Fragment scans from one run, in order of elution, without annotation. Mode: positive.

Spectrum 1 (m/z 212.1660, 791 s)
130.0886 / 999; 212.1665 / 686; 170.1961 / 183; 97.1036 / 149; 140.1209 / 130; 169.1745 / 127; 179.1008 / 112; 83.0868 / 89; 199.1055 / 82; 82.9470 / 78

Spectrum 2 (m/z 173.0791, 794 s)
173.0795 / 999; 131.0809 / 128; 87.0431 / 104; 120.0827 / 104; 90.9028 / 98; 156.0957 / 44

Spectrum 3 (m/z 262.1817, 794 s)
262.1821 / 999; 245.1589 / 56; 100.9555 / 50; 149.0572 / 50; 234.2012 / 47; 116.9745 / 46; 148.0461 / 46; 174.0754 / 41; 189.0932 / 40; 210.8878 / 40

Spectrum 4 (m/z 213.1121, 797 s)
130.0887 / 999; 131.0877 / 163; 156.0776 / 163; 83.0872 / 159; 133.0793 / 114; 197.1218 / 91; 195.1338 / 83; 153.1538 / 79; 114.0944 / 72; 195.0727 / 49

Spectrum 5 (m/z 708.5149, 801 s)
708.5126 / 999; 607.3925 / 981; 495.2629 / 687; 496.2722 / 664; 663.4526 / 654; 664.4639 / 510; 551.3322 / 457; 608.3965 / 432; 439.2027 / 386; 440.2110 / 230

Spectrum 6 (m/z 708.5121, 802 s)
708.5164 / 999; 663.4556 / 905; 495.2634 / 559; 607.3991 / 559; 551.3307 / 474; 664.4608 / 440; 608.3925 / 366; 439.2056 / 334; 496.2702 / 325; 383.1456 / 256

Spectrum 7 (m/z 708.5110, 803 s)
708.5137 / 999; 495.2640 / 816; 663.4549 / 699; 551.3319 / 672; 439.1994 / 601; 607.3864 / 552; 664.4554 / 445; 496.2657 / 337; 608.3926 / 276; 705.4506 / 142

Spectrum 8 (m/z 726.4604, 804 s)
685.4357 / 999; 686.4398 / 444; 687.4437 / 108

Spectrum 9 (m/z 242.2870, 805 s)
242.2870 / 999; 185.0981 / 146; 177.9790 / 142; 172.9783 / 139; 200.1215 / 125; 185.8943 / 87; 133.9774 / 83; 167.1294 / 80; 107.9684 / 73; 227.1182 / 73

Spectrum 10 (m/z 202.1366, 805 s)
120.0581 / 999; 202.1349 / 625; 177.9883 / 229; 115.9898 / 187; 135.0016 / 117; 122.0561 / 107; 132.9924 / 107; 143.9717 / 107; 159.0909 / 93; 131.9933 / 89

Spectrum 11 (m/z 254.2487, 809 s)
254.2500 / 999; 212.2399 / 277; 172.0989 / 192; 115.0668 / 139; 213.2518 / 125; 194.1365 / 119; 118.9760 / 113; 97.1017 / 93; 197.0970 / 79; 224.1207 / 76

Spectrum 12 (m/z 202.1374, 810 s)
120.0600 / 999; 202.1378 / 878; 82.9479 / 172; 128.1409 / 139; 162.0687 / 125; 133.9763 / 116; 135.9740 / 107; 135.0042 / 84; 184.9870 / 65

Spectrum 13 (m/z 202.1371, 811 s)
120.0589 / 999; 202.1360 / 400; 133.9754 / 246; 179.9847 / 191; 175.9812 / 118; 173.1078 / 55; 197.9930 / 55

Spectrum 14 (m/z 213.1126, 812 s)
213.1155 / 999; 130.0899 / 308; 153.1690 / 90; 129.0493 / 71; 195.1129 / 69; 198.0910 / 69; 130.0697 / 66; 172.0893 / 61; 128.1503 / 58; 148.9988 / 53

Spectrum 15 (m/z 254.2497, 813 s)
254.2485 / 999; 153.0564 / 134; 172.0978 / 118; 184.8881 / 106; 171.9950 / 103; 196.8651 / 100; 138.9085 / 96; 213.2386 / 93; 212.2379 / 78; 83.0883 / 68

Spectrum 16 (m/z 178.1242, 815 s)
178.1256 / 999; 119.0511 / 201; 91.0504 / 89; 118.0775 / 73; 137.1017 / 73; 121.0886 / 57; 155.9357 / 44; 161.9698 / 42

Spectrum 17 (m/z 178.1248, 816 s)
178.1246 / 999; 153.9364 / 148; 120.0839 / 102; 133.0756 / 90; 119.0471 / 81; 134.0727 / 67; 90.9769 / 58; 115.9807 / 55; 91.0546 / 52; 95.0604 / 52

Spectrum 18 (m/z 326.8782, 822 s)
158.9671 / 999; 90.9781 / 965; 325.3282 / 299; 261.8980 / 285; 184.2062 / 241; 158.9187 / 150; 217.8900 / 145; 190.8996 / 121; 267.1200 / 121; 137.0594 / 111

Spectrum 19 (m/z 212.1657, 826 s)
130.0886 / 999; 212.1664 / 547; 170.1908 / 252; 83.0892 / 202; 156.1067 / 83; 131.9301 / 60; 169.1069 / 54; 196.1319 / 49

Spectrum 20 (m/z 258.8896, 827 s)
90.9778 / 999; 257.1020 / 168; 202.9711 / 134; 200.8437 / 130; 257.0460 / 126; 135.0045 / 122; 257.1446 / 111; 130.0822 / 103; 80.9486 / 88; 177.1240 / 80

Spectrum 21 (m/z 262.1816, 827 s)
262.1823 / 999; 260.2529 / 38; 135.0063 / 36; 189.0928 / 31; 221.9590 / 30; 133.0623 / 25; 204.9862 / 23; 161.0926 / 22; 165.1148 / 20; 231.1434 / 17

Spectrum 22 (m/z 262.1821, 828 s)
262.1824 / 999; 80.9485 / 95; 135.0040 / 91; 131.0555 / 69; 245.1572 / 68; 164.1100 / 67; 204.0975 / 57; 219.9918 / 42; 171.1204 / 34; 166.0989 / 31

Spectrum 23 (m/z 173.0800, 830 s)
173.0818 / 999; 148.9772 / 139; 149.9356 / 105; 130.1632 / 74

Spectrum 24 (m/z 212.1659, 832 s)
130.0882 / 999; 212.1661 / 797; 170.1921 / 157; 131.0901 / 121; 196.0965 / 68; 129.9111 / 61; 139.1405 / 57; 129.0486 / 55; 153.0981 / 52; 114.1289 / 50

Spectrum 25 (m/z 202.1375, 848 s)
120.0594 / 999; 202.1348 / 452; 134.9855 / 130; 196.9700 / 96; 133.9773 / 92; 134.0180 / 86; 128.1434 / 82; 148.0723 / 72; 87.9768 / 65; 149.9859 / 62

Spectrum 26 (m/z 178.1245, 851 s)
178.1246 / 999; 119.0489 / 165; 133.0779 / 118; 161.9718 / 82; 123.0913 / 59; 138.0883 / 53

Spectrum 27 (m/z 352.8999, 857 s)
216.9273 / 999; 226.9542 / 482; 158.9653 / 229; 90.9769 / 214; 156.9948 / 166; 80.9473 / 151; 163.0705 / 151; 82.9466 / 136; 159.9617 / 136; 175.0329 / 136

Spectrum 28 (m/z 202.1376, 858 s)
120.0584 / 999; 202.1359 / 710; 82.9468 / 253; 158.0049 / 125; 90.9741 / 121; 161.0756 / 114; 119.9966 / 103; 187.1299 / 100; 135.0061 / 78; 159.9650 / 57

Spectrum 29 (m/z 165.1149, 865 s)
165.1142 / 999; 124.0844 / 189; 148.0856 / 125; 80.9544 / 86; 121.9766 / 76; 128.9525 / 56; 138.1030 / 54; 91.9825 / 52; 119.9758 / 52

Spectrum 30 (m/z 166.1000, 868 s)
166.1006 / 999; 111.0916 / 162; 148.0931 / 114; 121.0909 / 101; 125.0868 / 97; 163.9674 / 73; 83.0600 / 69; 124.0896 / 57; 139.9834 / 57; 96.0814 / 53

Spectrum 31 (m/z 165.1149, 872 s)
165.1129 / 999; 148.0918 / 331; 80.9481 / 165; 124.0889 / 165; 84.0826 / 151; 125.1064 / 107; 141.9771 / 93; 119.9761 / 78; 125.0858 / 67; 120.0786 / 52

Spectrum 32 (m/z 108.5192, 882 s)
87.0039 / 999; 98.9493 / 636; 97.9503 / 454

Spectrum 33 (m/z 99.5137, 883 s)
97.0105 / 999; 88.0045 / 295; 87.0047 / 240; 98.0084 / 224; 78.9996 / 95; 84.0010 / 71; 89.0022 / 56; 92.9474 / 54

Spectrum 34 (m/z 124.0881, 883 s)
124.0871 / 999; 115.9650 / 318; 116.9721 / 180; 113.9666 / 113; 112.0203 / 75; 95.0856 / 65; 81.0573 / 59; 83.0640 / 50; 90.9500 / 46; 102.9561 / 46

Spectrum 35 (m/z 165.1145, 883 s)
165.1161 / 999; 148.0909 / 481; 124.0855 / 419; 120.0811 / 208; 120.9755 / 188; 107.0614 / 177; 142.9679 / 112; 125.9671 / 99; 162.7997 / 95; 119.9542 / 85

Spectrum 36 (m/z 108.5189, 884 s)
87.0055 / 999; 96.0100 / 991; 97.8555 / 330; 98.0139 / 330; 86.0074 / 266; 106.0164 / 242; 99.9443 / 234; 97.9586 / 226; 88.9523 / 210; 90.9497 / 193

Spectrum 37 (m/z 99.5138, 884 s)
97.0110 / 999; 88.0056 / 406; 87.0058 / 288; 96.0106 / 219; 98.0084 / 158; 78.9995 / 86; 90.9479 / 59; 78.0017 / 53; 89.0027 / 50

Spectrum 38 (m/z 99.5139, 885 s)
87.0060 / 999; 97.0108 / 959; 96.0106 / 724; 88.0060 / 498; 98.0087 / 113; 89.0045 / 90; 78.9985 / 86; 90.9486 / 69; 78.0021 / 67

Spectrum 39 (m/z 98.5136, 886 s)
87.0054 / 999; 96.0112 / 431; 97.0118 / 233; 86.0070 / 104; 88.0068 / 96; 95.0130 / 60; 90.9516 / 47

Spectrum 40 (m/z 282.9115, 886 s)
259.8956 / 999; 231.9000 / 535; 236.8804 / 344; 241.8856 / 206; 190.8754 / 188; 249.9101 / 183; 261.8959 / 178; 226.8937 / 170; 218.8681 / 138; 213.8869 / 127

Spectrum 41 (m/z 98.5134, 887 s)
87.0059 / 999; 96.0110 / 648; 97.0111 / 140; 78.0011 / 114; 95.0146 / 51

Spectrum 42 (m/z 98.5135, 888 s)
87.0063 / 999; 96.0104 / 855; 86.0078 / 179; 97.0095 / 98; 82.9999 / 54; 90.9486 / 44

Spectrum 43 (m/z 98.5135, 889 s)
87.0058 / 999; 96.0105 / 923; 95.0133 / 121; 78.0000 / 108; 86.0055 / 60; 97.0117 / 59; 88.0071 / 47

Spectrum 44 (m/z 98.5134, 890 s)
96.0110 / 999; 87.0053 / 931; 77.9996 / 95; 86.0081 / 80; 97.0114 / 46

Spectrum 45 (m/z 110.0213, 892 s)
87.0057 / 999; 96.0109 / 541; 99.0145 / 306; 86.0074 / 135; 78.0006 / 131; 95.0129 / 89; 98.0159 / 84; 99.9500 / 79; 105.0158 / 76

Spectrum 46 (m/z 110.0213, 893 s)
87.0055 / 999; 96.0114 / 716; 99.0147 / 268; 78.0006 / 129; 95.0133 / 116; 86.0078 / 93; 98.0167 / 76; 105.0169 / 46; 108.0202 / 41

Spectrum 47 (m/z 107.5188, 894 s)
96.0064 / 999; 86.0096 / 876; 98.0143 / 815; 93.0211 / 584; 85.0056 / 553; 102.0247 / 522; 104.0248 / 446; 100.9922 / 369; 88.9530 / 246; 98.9495 / 215

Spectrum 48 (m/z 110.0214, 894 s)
87.0055 / 999; 96.0109 / 624; 99.0147 / 257; 78.0009 / 134; 86.0078 / 80; 95.0131 / 79; 98.0160 / 54; 105.0161 / 49; 99.9495 / 45

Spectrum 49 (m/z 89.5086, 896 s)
87.0056 / 999; 86.0080 / 90; 78.0004 / 82

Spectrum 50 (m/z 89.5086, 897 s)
87.0058 / 999; 86.0067 / 84; 77.9997 / 77

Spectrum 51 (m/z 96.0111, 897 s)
87.0057 / 999; 96.0108 / 484; 86.0080 / 247; 90.9493 / 106; 77.9993 / 94

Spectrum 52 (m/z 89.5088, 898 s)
87.0057 / 999; 78.0004 / 82; 86.0086 / 50

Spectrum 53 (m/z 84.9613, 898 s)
84.9623 / 999

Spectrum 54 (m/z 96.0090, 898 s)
87.0056 / 999; 86.0084 / 383; 96.0126 / 165; 90.9485 / 67; 77.0035 / 47

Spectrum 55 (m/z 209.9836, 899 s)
84.9620 / 999; 125.9881 / 466; 143.9996 / 353; 130.0859 / 307; 97.9687 / 253; 148.9746 / 230; 150.0611 / 221; 155.9755 / 217; 180.1255 / 185; 162.0074 / 181

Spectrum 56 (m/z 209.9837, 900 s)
84.9606 / 999; 162.0116 / 254; 120.9808 / 199; 144.0032 / 192; 168.9839 / 143; 206.9359 / 137; 88.9517 / 133; 171.9631 / 133; 191.9813 / 120; 171.9848 / 107

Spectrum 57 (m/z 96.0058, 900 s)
87.0059 / 999; 86.0088 / 369; 78.0012 / 100; 94.0695 / 72; 90.9521 / 66; 85.0094 / 57

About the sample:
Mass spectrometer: maXis
Run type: pooled QC
Study: CalTech murine model autism study
